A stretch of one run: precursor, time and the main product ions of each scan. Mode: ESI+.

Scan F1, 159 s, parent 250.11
164.058 [63] | 174.173 [97] | 188.123 [82] | 189.147 [53] | 190.057 [75] | 191.057 [57] | 204.076 [202] | 205.112 [87] | 206.000 [202] | 214.185 [64] | 222.040 [99] | 231.051 [69] | 232.099 [999] | 233.020 [171]

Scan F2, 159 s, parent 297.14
235.175 [63] | 236.122 [61] | 237.143 [64] | 238.125 [30] | 250.197 [34] | 251.055 [115] | 252.278 [39] | 253.083 [138] | 261.007 [83] | 269.183 [51] | 278.179 [137] | 279.144 [999] | 280.090 [138] | 287.690 [31]

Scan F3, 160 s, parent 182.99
122.995 [113] | 123.960 [72] | 137.034 [148] | 137.959 [84] | 139.037 [99] | 140.023 [105] | 140.963 [153] | 141.887 [606] | 151.056 [123] | 153.168 [57] | 154.944 [197] | 164.045 [182] | 164.927 [999] | 166.004 [203]

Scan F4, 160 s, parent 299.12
235.168 [75] | 236.137 [55] | 237.153 [67] | 238.142 [89] | 239.105 [112] | 252.214 [73] | 253.057 [172] | 254.128 [130] | 255.162 [117] | 263.182 [136] | 271.207 [59] | 280.110 [516] | 281.145 [999] | 282.063 [156]

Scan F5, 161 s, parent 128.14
72.096 [67] | 81.973 [37] | 82.895 [223] | 83.954 [36] | 84.923 [30] | 85.969 [298] | 99.949 [100] | 100.996 [81] | 109.925 [335] | 110.976 [999]

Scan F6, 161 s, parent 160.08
70.925 [35] | 73.876 [32] | 96.018 [68] | 97.955 [51] | 102.931 [34] | 114.039 [150] | 115.960 [107] | 119.012 [34] | 127.964 [138] | 131.162 [33] | 132.109 [126] | 137.937 [52] | 141.953 [999] | 142.967 [102]

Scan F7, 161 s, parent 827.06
366.652 [212] | 398.950 [121] | 485.821 [120] | 625.198 [126] | 703.347 [157] | 760.069 [115] | 765.255 [178] | 784.380 [168] | 790.914 [142] | 800.320 [142] | 807.920 [287] | 808.460 [473] | 809.261 [999] | 810.128 [121]

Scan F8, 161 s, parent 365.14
277.113 [58] | 301.103 [55] | 303.167 [117] | 304.203 [63] | 305.074 [66] | 306.150 [63] | 319.144 [192] | 320.059 [111] | 321.149 [242] | 329.041 [86] | 337.074 [69] | 346.133 [221] | 347.085 [999] | 348.110 [380]

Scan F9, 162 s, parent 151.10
62.959 [40] | 88.909 [999] | 106.914 [101] | 108.948 [118] | 109.843 [397] | 123.006 [116] | 130.171 [105] | 133.014 [699]

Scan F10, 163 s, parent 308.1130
176.174 [118] | 177.152 [68] | 220.090 [78] | 246.081 [112] | 248.100 [103] | 250.052 [57] | 261.037 [76] | 262.088 [188] | 263.060 [134] | 264.045 [229] | 272.083 [93] | 289.140 [360] | 290.065 [999] | 291.092 [285]

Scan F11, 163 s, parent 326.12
262.021 [43] | 264.136 [70] | 266.150 [91] | 268.140 [39] | 269.080 [171] | 270.063 [41] | 280.173 [161] | 281.026 [45] | 282.098 [181] | 290.087 [82] | 298.095 [44] | 307.225 [72] | 308.074 [999] | 309.114 [231]

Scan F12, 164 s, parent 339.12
275.008 [34] | 277.115 [81] | 278.172 [45] | 279.052 [59] | 293.090 [148] | 294.071 [86] | 295.119 [163] | 303.056 [114] | 304.100 [40] | 311.063 [47] | 320.023 [45] | 321.069 [999] | 322.079 [243] | 330.314 [47]

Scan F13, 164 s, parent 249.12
162.950 [98] | 187.997 [89] | 190.017 [110] | 203.125 [176] | 204.004 [188] | 205.035 [253] | 206.011 [83] | 207.021 [138] | 220.039 [92] | 221.022 [191] | 230.060 [148] | 231.037 [999] | 232.049 [419] | 239.843 [106]

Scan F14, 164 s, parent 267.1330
177.965 [45] | 193.095 [49] | 194.965 [87] | 205.042 [89] | 205.968 [49] | 206.993 [91] | 208.987 [45] | 221.105 [147] | 223.033 [219] | 225.105 [50] | 231.066 [70] | 239.038 [113] | 249.080 [999] | 250.057 [188]

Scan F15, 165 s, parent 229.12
128.881 [98] | 146.959 [127] | 169.114 [138] | 183.115 [246] | 183.975 [63] | 185.018 [122] | 186.109 [75] | 186.976 [85] | 193.054 [79] | 201.003 [219] | 210.117 [79] | 211.079 [999] | 211.971 [128] | 220.252 [79]

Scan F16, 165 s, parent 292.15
201.999 [53] | 218.085 [52] | 230.122 [138] | 230.951 [95] | 232.129 [178] | 233.022 [100] | 246.068 [200] | 247.043 [130] | 248.000 [245] | 256.094 [138] | 264.060 [79] | 273.969 [999] | 274.956 [465] | 282.788 [64]

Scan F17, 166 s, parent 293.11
205.105 [54] | 230.082 [67] | 231.138 [67] | 232.145 [85] | 232.997 [165] | 247.039 [177] | 248.127 [183] | 249.042 [250] | 257.070 [84] | 265.286 [112] | 274.136 [319] | 275.134 [999] | 276.038 [293] | 293.114 [639]

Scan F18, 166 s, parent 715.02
456.379 [83] | 512.348 [99] | 591.394 [114] | 598.580 [78] | 635.162 [124] | 652.195 [166] | 653.186 [129] | 654.259 [88] | 670.045 [201] | 670.984 [190] | 679.349 [116] | 696.209 [999] | 697.071 [649] | 698.087 [270]

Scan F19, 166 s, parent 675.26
366.056 [85] | 371.859 [90] | 500.410 [102] | 551.872 [102] | 595.151 [111] | 613.196 [123] | 630.465 [133] | 631.206 [197] | 638.917 [161] | 656.188 [242] | 657.001 [999] | 658.004 [277] | 665.579 [131] | 666.328 [160]

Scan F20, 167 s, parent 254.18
101.921 [59] | 180.031 [85] | 190.071 [69] | 192.106 [55] | 194.079 [123] | 208.034 [204] | 209.200 [69] | 210.064 [88] | 218.006 [59] | 226.027 [67] | 235.269 [57] | 236.058 [999] | 237.039 [189] | 245.210 [46]

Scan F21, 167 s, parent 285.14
223.094 [82] | 224.052 [62] | 225.166 [125] | 226.050 [59] | 239.096 [118] | 240.035 [58] | 241.144 [193] | 241.989 [37] | 243.065 [44] | 249.121 [93] | 257.169 [56] | 266.136 [115] | 267.007 [999] | 268.076 [168]

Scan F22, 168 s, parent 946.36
697.727 [225] | 722.805 [183] | 735.057 [154] | 774.515 [195] | 791.135 [212] | 800.304 [247] | 854.537 [420] | 884.460 [174] | 888.101 [220] | 902.157 [533] | 905.896 [262] | 927.149 [446] | 928.047 [999] | 928.804 [161]

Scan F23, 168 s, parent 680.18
227.196 [61] | 327.022 [64] | 475.180 [66] | 577.884 [117] | 581.266 [75] | 607.859 [62] | 618.021 [152] | 635.172 [220] | 636.227 [148] | 643.066 [90] | 661.180 [257] | 662.182 [999] | 663.093 [225] | 670.364 [123]

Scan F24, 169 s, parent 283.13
221.059 [50] | 222.098 [37] | 222.994 [57] | 224.152 [41] | 237.085 [169] | 238.177 [49] | 239.154 [93] | 246.258 [36] | 247.053 [67] | 255.109 [53] | 264.138 [138] | 265.133 [999] | 266.068 [158]

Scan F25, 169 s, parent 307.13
245.027 [97] | 246.184 [65] | 247.021 [89] | 248.107 [52] | 260.215 [47] | 261.038 [90] | 262.143 [160] | 263.068 [194] | 264.185 [78] | 270.992 [82] | 279.142 [65] | 288.142 [223] | 289.082 [999] | 290.027 [306]

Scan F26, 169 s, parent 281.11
194.015 [45] | 207.129 [47] | 219.083 [87] | 220.059 [60] | 221.175 [101] | 234.085 [46] | 235.145 [161] | 236.080 [87] | 237.051 [136] | 245.093 [134] | 253.022 [65] | 262.150 [201] | 263.031 [999] | 264.059 [134]

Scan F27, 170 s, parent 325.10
211.973 [34] | 261.075 [36] | 263.164 [44] | 265.118 [53] | 268.133 [460] | 269.153 [247] | 279.171 [157] | 280.237 [44] | 281.175 [112] | 289.021 [80] | 297.095 [40] | 307.126 [999] | 308.083 [205]

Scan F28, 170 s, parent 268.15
167.975 [47] | 182.096 [63] | 194.177 [116] | 205.980 [75] | 208.124 [211] | 208.954 [39] | 222.110 [195] | 223.138 [65] | 224.161 [125] | 225.987 [58] | 232.156 [104] | 240.060 [96] | 250.099 [999] | 251.122 [141]

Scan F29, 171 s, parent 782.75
563.401 [100] | 635.110 [164] | 692.929 [106] | 695.294 [122] | 699.748 [79] | 701.278 [87] | 701.853 [210] | 709.276 [81] | 738.331 [156] | 746.379 [102] | 761.307 [80] | 764.042 [999] | 764.747 [104] | 765.262 [433]

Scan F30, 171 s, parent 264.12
155.977 [56] | 162.101 [61] | 192.045 [71] | 202.153 [134] | 204.000 [120] | 206.114 [55] | 218.052 [222] | 219.026 [82] | 220.110 [252] | 221.105 [98] | 228.121 [122] | 236.197 [87] | 246.099 [999] | 247.106 [161]

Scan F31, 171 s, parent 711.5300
504.263 [106] | 530.524 [97] | 548.099 [89] | 603.992 [122] | 631.251 [134] | 637.117 [103] | 649.182 [165] | 656.997 [115] | 665.326 [108] | 667.186 [146] | 675.167 [355] | 676.154 [142] | 692.990 [999] | 694.153 [476]

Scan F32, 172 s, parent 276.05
214.102 [96] | 215.156 [95] | 216.128 [188] | 230.047 [278] | 231.079 [192] | 232.028 [271] | 233.247 [93] | 234.193 [100] | 240.100 [94] | 247.201 [101] | 248.218 [80] | 257.133 [345] | 258.018 [999] | 259.052 [210]

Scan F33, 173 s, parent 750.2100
308.226 [61] | 600.040 [59] | 661.752 [98] | 687.185 [107] | 687.993 [124] | 706.151 [152] | 713.315 [79] | 714.174 [131] | 715.048 [87] | 731.266 [106] | 732.157 [999] | 732.978 [143] | 738.147 [77] | 740.521 [57]

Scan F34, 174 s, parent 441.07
378.131 [70] | 379.141 [85] | 380.088 [38] | 381.230 [60] | 394.261 [88] | 395.072 [102] | 396.108 [111] | 397.181 [106] | 404.091 [102] | 405.102 [211] | 405.876 [39] | 422.164 [586] | 423.076 [999] | 424.027 [242]

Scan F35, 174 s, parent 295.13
232.185 [48] | 232.990 [69] | 234.116 [70] | 235.066 [72] | 236.057 [42] | 249.079 [156] | 250.067 [105] | 251.073 [307] | 258.245 [45] | 259.133 [80] | 266.996 [73] | 276.088 [240] | 277.073 [999] | 278.001 [184]

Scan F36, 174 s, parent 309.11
246.199 [57] | 247.095 [69] | 248.074 [62] | 249.089 [60] | 250.018 [49] | 262.018 [59] | 263.121 [121] | 264.075 [111] | 265.146 [122] | 272.082 [45] | 273.116 [98] | 290.182 [352] | 291.106 [999] | 292.155 [170]

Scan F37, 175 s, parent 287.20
125.064 [57] | 126.009 [155] | 142.998 [63] | 143.957 [51] | 212.052 [54] | 225.032 [55] | 227.029 [101] | 241.075 [107] | 241.967 [69] | 243.024 [132] | 251.027 [176] | 259.164 [50] | 269.158 [999] | 270.110 [206]

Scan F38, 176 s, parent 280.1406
164.015 [999] | 218.072 [49] | 220.106 [62] | 234.085 [75] | 236.088 [84] | 252.111 [50] | 261.109 [34] | 262.082 [459] | 263.008 [67]

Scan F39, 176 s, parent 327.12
224.183 [38] | 265.098 [75] | 266.133 [46] | 267.106 [43] | 281.062 [130] | 282.145 [37] | 283.122 [114] | 291.147 [93] | 292.113 [45] | 299.253 [43] | 308.177 [185] | 309.106 [999] | 310.036 [173] | 327.119 [134]

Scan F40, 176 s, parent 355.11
291.119 [33] | 293.167 [72] | 294.102 [46] | 295.041 [38] | 309.127 [110] | 310.193 [56] | 311.095 [127] | 318.975 [67] | 336.134 [120] | 337.105 [999] | 338.041 [159]

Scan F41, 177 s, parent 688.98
473.989 [41] | 491.244 [54] | 542.171 [40] | 580.623 [53] | 599.351 [43] | 626.241 [82] | 627.173 [82] | 644.310 [100] | 645.168 [118] | 652.229 [155] | 653.038 [156] | 670.069 [600] | 671.126 [999] | 672.152 [126]

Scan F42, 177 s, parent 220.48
160.066 [71] | 163.169 [51] | 174.119 [105] | 175.042 [90] | 176.019 [129] | 177.079 [180] | 178.144 [125] | 179.177 [70] | 189.983 [60] | 192.100 [99] | 193.015 [107] | 202.009 [876] | 203.040 [999] | 204.061 [68]

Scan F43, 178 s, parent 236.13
150.110 [63] | 162.164 [59] | 164.094 [42] | 174.115 [72] | 176.041 [129] | 177.184 [58] | 189.989 [193] | 192.047 [181] | 194.038 [76] | 200.083 [60] | 204.122 [43] | 208.211 [98] | 218.068 [999] | 218.974 [180]

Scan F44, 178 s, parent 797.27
316.930 [85] | 329.150 [107] | 332.243 [92] | 383.101 [102] | 422.203 [136] | 549.245 [96] | 552.224 [109] | 563.456 [96] | 605.691 [98] | 726.807 [115] | 735.185 [87] | 753.215 [169] | 778.937 [999] | 780.045 [367]

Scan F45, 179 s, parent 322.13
166.062 [34] | 248.076 [51] | 257.976 [63] | 260.055 [125] | 262.184 [70] | 276.126 [160] | 277.014 [54] | 278.142 [193] | 280.106 [48] | 286.078 [104] | 287.016 [55] | 294.098 [69] | 304.080 [999] | 305.098 [250]

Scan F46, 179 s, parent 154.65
73.058 [180] | 98.068 [99] | 109.003 [214] | 110.114 [123] | 111.058 [124] | 111.931 [999] | 113.067 [209] | 113.983 [112] | 125.996 [282] | 126.999 [385] | 135.983 [707] | 137.027 [681] | 138.105 [103] | 146.076 [122]

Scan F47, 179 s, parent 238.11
138.127 [37] | 152.018 [42] | 176.011 [62] | 178.049 [107] | 179.043 [33] | 192.105 [113] | 193.085 [42] | 194.095 [107] | 196.090 [45] | 210.180 [43] | 220.066 [999] | 220.964 [106]

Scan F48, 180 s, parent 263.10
147.917 [307] | 200.067 [103] | 202.106 [155] | 203.041 [101] | 217.027 [178] | 218.122 [328] | 219.135 [191] | 220.164 [171] | 221.102 [99] | 235.086 [128] | 244.138 [394] | 245.099 [999] | 246.082 [571] | 263.102 [883]

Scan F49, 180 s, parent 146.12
85.925 [353] | 99.987 [555] | 103.928 [37] | 116.112 [54] | 117.937 [91] | 128.139 [999] | 129.031 [261]

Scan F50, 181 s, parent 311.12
198.124 [41] | 249.173 [54] | 250.196 [36] | 251.119 [48] | 265.110 [157] | 266.184 [56] | 267.065 [110] | 275.114 [88] | 276.107 [30] | 283.198 [61] | 293.053 [999] | 294.118 [160]

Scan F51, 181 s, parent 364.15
300.210 [36] | 302.114 [76] | 303.092 [49] | 304.157 [47] | 318.102 [180] | 319.124 [72] | 320.146 [223] | 321.181 [38] | 328.129 [134] | 329.091 [60] | 336.302 [63] | 345.182 [91] | 346.048 [999] | 347.105 [283]

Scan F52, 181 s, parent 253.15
191.114 [58] | 192.028 [63] | 193.094 [69] | 194.066 [103] | 207.064 [222] | 208.193 [87] | 209.090 [143] | 210.225 [44] | 217.043 [73] | 225.198 [86] | 234.215 [139] | 235.074 [999] | 235.992 [219] | 244.012 [55]

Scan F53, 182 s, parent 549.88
359.281 [68] | 468.075 [76] | 469.830 [102] | 487.238 [147] | 488.299 [69] | 504.129 [160] | 505.173 [278] | 506.278 [188] | 513.149 [178] | 514.228 [221] | 515.059 [75] | 531.084 [877] | 532.059 [999] | 533.099 [338]

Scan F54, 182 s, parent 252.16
178.109 [41] | 180.163 [49] | 190.099 [62] | 192.063 [87] | 193.075 [60] | 194.192 [46] | 206.078 [147] | 207.054 [52] | 208.083 [118] | 209.071 [45] | 210.105 [52] | 224.100 [102] | 234.036 [999] | 235.099 [152]

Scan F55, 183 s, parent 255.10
193.117 [67] | 194.097 [99] | 195.105 [111] | 196.064 [84] | 208.097 [141] | 209.069 [164] | 210.127 [83] | 211.088 [100] | 212.027 [52] | 219.081 [120] | 227.252 [66] | 236.101 [400] | 237.068 [999] | 238.029 [201]

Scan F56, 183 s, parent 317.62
255.063 [75] | 256.144 [76] | 258.031 [98] | 271.122 [122] | 272.074 [294] | 273.134 [190] | 274.130 [206] | 281.010 [121] | 282.092 [98] | 288.962 [81] | 290.219 [107] | 299.052 [810] | 300.088 [999] | 301.209 [98]

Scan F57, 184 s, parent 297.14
223.075 [31] | 235.145 [64] | 236.138 [36] | 237.020 [73] | 250.174 [31] | 251.048 [117] | 252.130 [52] | 253.128 [159] | 261.032 [73] | 269.200 [44] | 278.126 [119] | 279.120 [999] | 280.070 [226] | 288.076 [50]

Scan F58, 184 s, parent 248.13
174.071 [48] | 175.162 [54] | 186.122 [39] | 188.110 [70] | 202.031 [186] | 203.043 [82] | 204.073 [195] | 205.044 [50] | 206.055 [61] | 212.007 [97] | 219.046 [39] | 220.127 [133] | 230.079 [999] | 231.097 [194]

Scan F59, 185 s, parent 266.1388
178.078 [37] | 194.018 [148] | 202.120 [53] | 204.078 [85] | 206.034 [75] | 207.019 [41] | 208.126 [53] | 220.031 [191] | 221.051 [58] | 222.026 [176] | 230.065 [98] | 238.077 [63] | 248.021 [999] | 249.163 [131]

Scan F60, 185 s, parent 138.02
68.965 [50] | 71.881 [55] | 82.035 [80] | 83.072 [39] | 83.951 [58] | 95.115 [166] | 95.944 [785] | 97.072 [158] | 109.010 [135] | 109.985 [642] | 110.970 [236] | 120.061 [349] | 121.040 [266] | 138.022 [999]

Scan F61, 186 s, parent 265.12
203.021 [51] | 205.063 [39] | 219.061 [130] | 220.127 [36] | 221.053 [145] | 223.225 [33] | 229.213 [56] | 237.141 [81] | 247.077 [999] | 248.112 [193]

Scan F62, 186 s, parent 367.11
229.102 [49] | 246.961 [52] | 304.103 [44] | 305.095 [63] | 306.082 [66] | 307.059 [52] | 321.027 [131] | 322.164 [88] | 323.159 [114] | 330.213 [53] | 331.100 [94] | 348.124 [281] | 349.090 [999] | 350.036 [180]

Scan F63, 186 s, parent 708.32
249.222 [75] | 447.089 [277] | 470.263 [160] | 488.240 [514] | 518.282 [56] | 646.308 [137] | 649.174 [140] | 664.274 [123] | 672.331 [193] | 677.222 [62] | 690.023 [999] | 691.040 [189] | 699.095 [138] | 702.340 [53]

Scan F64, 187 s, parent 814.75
300.996 [111] | 413.278 [106] | 494.159 [147] | 626.267 [119] | 720.790 [193] | 726.070 [109] | 727.531 [107] | 742.385 [192] | 771.359 [187] | 779.978 [150] | 783.227 [111] | 796.030 [999] | 796.730 [248] | 797.276 [416]

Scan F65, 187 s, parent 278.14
174.193 [138] | 216.033 [72] | 218.078 [100] | 219.049 [38] | 232.075 [177] | 233.096 [53] | 234.052 [151] | 235.077 [36] | 236.022 [71] | 242.085 [91] | 250.045 [123] | 259.081 [43] | 260.038 [999] | 261.007 [155]

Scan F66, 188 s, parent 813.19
503.194 [114] | 533.765 [151] | 605.040 [123] | 634.032 [110] | 668.660 [127] | 684.617 [241] | 709.463 [91] | 725.048 [114] | 727.368 [108] | 767.366 [85] | 769.329 [271] | 776.131 [93] | 777.222 [137] | 795.010 [999]

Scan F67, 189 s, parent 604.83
516.171 [97] | 543.080 [105] | 557.997 [75] | 558.916 [76] | 560.202 [132] | 561.132 [268] | 568.065 [114] | 569.039 [175] | 569.927 [66] | 586.178 [740] | 587.086 [999] | 588.175 [133] | 595.177 [77] | 595.918 [105]

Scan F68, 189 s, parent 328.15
248.268 [34] | 264.104 [53] | 266.141 [117] | 268.134 [121] | 269.089 [35] | 274.142 [30] | 282.128 [142] | 284.090 [120] | 292.022 [143] | 300.074 [33] | 309.167 [58] | 310.036 [999] | 311.064 [247]

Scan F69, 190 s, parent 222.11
130.020 [57] | 147.947 [235] | 161.962 [77] | 176.080 [197] | 177.051 [75] | 178.052 [204] | 178.986 [74] | 180.007 [68] | 191.913 [52] | 194.128 [86] | 203.031 [123] | 204.033 [999] | 205.018 [314] | 207.022 [75]

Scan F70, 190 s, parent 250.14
168.999 [146] | 190.009 [66] | 192.040 [41] | 201.018 [86] | 204.047 [116] | 205.067 [33] | 206.090 [145] | 207.036 [41] | 214.056 [50] | 222.053 [65] | 232.061 [999] | 232.996 [149]

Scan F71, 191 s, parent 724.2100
520.089 [205] | 605.100 [168] | 617.208 [117] | 661.180 [111] | 670.057 [114] | 680.201 [251] | 688.762 [178] | 696.146 [106] | 696.927 [160] | 701.653 [184] | 705.096 [232] | 705.742 [296] | 706.249 [999] | 707.092 [251]

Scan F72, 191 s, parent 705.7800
528.296 [72] | 547.194 [75] | 602.265 [71] | 608.199 [83] | 617.436 [77] | 626.284 [98] | 644.190 [86] | 647.331 [129] | 659.073 [171] | 661.207 [227] | 669.368 [100] | 670.087 [132] | 687.089 [999] | 688.185 [532]

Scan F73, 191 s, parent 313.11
225.046 [36] | 249.131 [41] | 251.071 [63] | 252.061 [36] | 252.996 [37] | 266.981 [168] | 268.119 [47] | 269.097 [87] | 271.113 [36] | 277.032 [108] | 278.056 [34] | 285.134 [51] | 295.118 [999] | 296.049 [195]

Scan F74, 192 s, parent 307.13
178.013 [85] | 244.064 [69] | 245.109 [123] | 246.126 [77] | 247.158 [72] | 260.062 [95] | 261.075 [170] | 262.150 [128] | 263.235 [234] | 264.122 [56] | 271.030 [60] | 288.153 [388] | 289.062 [999] | 290.122 [278]

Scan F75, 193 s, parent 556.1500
476.912 [40] | 493.241 [41] | 494.187 [74] | 508.932 [102] | 510.128 [120] | 511.119 [219] | 512.189 [177] | 513.291 [56] | 519.066 [105] | 520.068 [152] | 521.070 [122] | 537.161 [383] | 538.036 [999] | 538.975 [302]

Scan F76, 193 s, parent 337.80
274.239 [55] | 275.075 [97] | 276.118 [64] | 277.044 [81] | 278.077 [106] | 291.148 [100] | 292.081 [183] | 293.118 [156] | 294.185 [131] | 302.153 [108] | 307.202 [53] | 319.100 [782] | 320.125 [999] | 321.113 [175]

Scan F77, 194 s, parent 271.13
197.113 [42] | 199.163 [37] | 209.204 [45] | 210.228 [62] | 211.042 [139] | 212.086 [39] | 225.181 [148] | 227.101 [89] | 235.165 [156] | 239.293 [53] | 243.137 [94] | 252.128 [83] | 253.114 [999] | 253.968 [257]

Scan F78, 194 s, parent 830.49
461.340 [87] | 492.229 [113] | 641.205 [112] | 642.292 [88] | 648.962 [76] | 675.991 [113] | 764.634 [146] | 767.859 [75] | 768.364 [79] | 769.086 [81] | 793.818 [115] | 812.197 [999] | 813.275 [150] | 813.974 [145]

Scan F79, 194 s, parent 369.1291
305.057 [35] | 306.158 [44] | 307.056 [81] | 308.080 [34] | 309.105 [36] | 322.089 [38] | 323.218 [102] | 324.143 [112] | 325.191 [104] | 332.127 [38] | 333.115 [139] | 350.212 [291] | 351.111 [999] | 352.165 [190]

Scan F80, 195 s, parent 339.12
275.110 [30] | 277.114 [72] | 279.074 [62] | 293.011 [113] | 294.075 [37] | 295.069 [118] | 303.103 [119] | 320.213 [74] | 321.051 [999] | 322.028 [177]

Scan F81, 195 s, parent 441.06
377.109 [55] | 378.129 [45] | 378.957 [65] | 380.248 [51] | 394.114 [56] | 394.978 [127] | 396.182 [135] | 397.147 [159] | 398.237 [45] | 404.054 [87] | 405.014 [172] | 422.142 [640] | 423.081 [999] | 424.001 [204]

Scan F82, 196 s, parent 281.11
208.033 [42] | 219.037 [84] | 220.100 [67] | 220.908 [54] | 222.021 [46] | 234.195 [71] | 235.031 [99] | 236.012 [59] | 237.093 [200] | 245.035 [136] | 253.219 [44] | 262.066 [117] | 263.102 [999] | 263.966 [162]

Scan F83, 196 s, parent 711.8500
562.098 [58] | 602.996 [71] | 631.156 [71] | 632.923 [88] | 649.153 [62] | 652.374 [62] | 667.217 [341] | 668.177 [137] | 675.150 [260] | 676.107 [159] | 676.956 [62] | 693.106 [999] | 694.159 [711] | 695.342 [88]

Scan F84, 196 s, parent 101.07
59.925 [999] | 71.966 [81] | 73.028 [74] | 73.974 [247] | 83.006 [753] | 84.078 [266]

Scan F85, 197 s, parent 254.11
149.960 [45] | 163.996 [75] | 179.986 [44] | 192.102 [94] | 194.085 [131] | 195.034 [47] | 207.106 [52] | 208.076 [314] | 209.015 [50] | 210.050 [79] | 226.181 [75] | 235.135 [196] | 236.067 [999] | 237.008 [90]

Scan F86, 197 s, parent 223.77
148.984 [53] | 161.108 [56] | 163.109 [76] | 164.056 [85] | 165.094 [64] | 177.101 [178] | 178.089 [130] | 179.021 [145] | 180.119 [152] | 182.058 [62] | 194.961 [77] | 205.054 [811] | 206.073 [999] | 207.110 [105]

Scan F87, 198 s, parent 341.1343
250.983 [31] | 279.205 [58] | 295.179 [140] | 297.140 [153] | 305.097 [116] | 322.210 [62] | 323.094 [999] | 324.107 [160]

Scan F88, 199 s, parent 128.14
71.962 [142] | 82.031 [33] | 82.957 [833] | 100.125 [52] | 100.938 [90] | 109.958 [79] | 111.019 [999]

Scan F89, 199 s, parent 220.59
160.062 [96] | 161.061 [65] | 162.128 [56] | 174.209 [84] | 175.091 [126] | 176.009 [357] | 177.030 [233] | 178.067 [113] | 179.057 [86] | 192.035 [161] | 193.117 [83] | 201.988 [567] | 203.038 [999] | 204.076 [127]

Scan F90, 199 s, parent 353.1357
289.121 [35] | 290.194 [33] | 291.147 [73] | 291.997 [38] | 293.133 [37] | 307.084 [119] | 308.121 [84] | 309.207 [133] | 317.179 [89] | 318.071 [35] | 325.149 [49] | 334.088 [61] | 335.075 [999] | 336.197 [259]

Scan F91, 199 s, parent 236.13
150.019 [49] | 174.020 [50] | 176.083 [61] | 177.037 [64] | 178.026 [42] | 190.072 [157] | 190.942 [59] | 192.089 [263] | 194.164 [110] | 200.190 [67] | 208.081 [85] | 218.106 [999] | 219.011 [130] | 221.110 [44]

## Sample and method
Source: Ircinia campana
Instrument: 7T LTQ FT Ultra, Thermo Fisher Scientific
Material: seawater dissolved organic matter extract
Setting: near-shore hard bottom reef
Treatment: exhalent seawater
Method: reverse phase LC, positive ESI, FT-ICR
Data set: MetaboLights MTBLS281 - GNPS Sponge exhalent seawater contains a unique chemical profile of dissolved organic matter
Accession: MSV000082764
